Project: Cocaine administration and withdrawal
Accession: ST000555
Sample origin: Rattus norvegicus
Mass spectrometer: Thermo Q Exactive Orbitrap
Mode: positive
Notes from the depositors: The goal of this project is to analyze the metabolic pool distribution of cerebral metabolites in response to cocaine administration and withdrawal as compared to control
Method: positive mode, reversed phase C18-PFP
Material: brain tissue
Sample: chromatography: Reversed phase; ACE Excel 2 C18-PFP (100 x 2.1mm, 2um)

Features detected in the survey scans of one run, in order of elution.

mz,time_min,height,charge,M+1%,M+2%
844.5,4.11,4.0e4,-,-,-
614.7,4.11,2.6e4,-,-,-
211.2,4.12,7.5e4,-,-,-
846.1,4.12,1.2e5,-,-,-
848.8,4.12,6.5e4,-,-,-
858.5,4.12,3.7e4,-,-,-
853.8,4.12,3.5e4,-,-,-
841.6,4.12,3.4e4,-,-,-
896.6,4.12,3.3e4,-,-,-
254.1,4.12,3.2e4,-,-,-
855.6,4.12,2.7e4,-,-,-
960.5,4.12,2.6e4,1,55,-
913.3,4.13,1.1e5,1,90,-
907.8,4.13,7.2e4,-,-,-
848.1,4.13,6.3e4,-,-,-
326.1,4.13,5.2e4,-,-,-
863.0,4.13,5.2e4,1,27,-
926.0,4.13,5.1e4,1,84,-
858.1,4.13,4.6e4,-,-,-
819.0,4.13,4.5e4,-,-,-
360.3,4.13,4.5e4,-,-,-
929.4,4.13,3.9e4,1,87,-
751.0,4.13,3.6e4,1,37,-
862.1,4.13,3.1e4,-,-,-
951.6,4.13,2.8e4,1,91,-
826.1,4.13,2.8e4,-,-,-
941.9,4.13,2.8e4,-,-,-
937.1,4.13,2.8e4,1,90,-
933.1,4.13,2.7e4,1,65,-
963.1,4.13,2.6e4,1,92,-
865.8,4.13,2.5e4,1,85,-
435.1,4.14,1.2e5,1,21,-
813.3,4.14,9.2e4,-,-,-
975.6,4.14,7.3e4,-,-,-
994.6,4.14,6.0e4,-,-,-
870.4,4.14,5.1e4,-,-,-
418.0,4.14,4.2e4,1,21,-
429.4,4.14,4.2e4,-,-,-
818.2,4.14,4.2e4,-,-,-
955.7,4.14,4.2e4,1,88,-
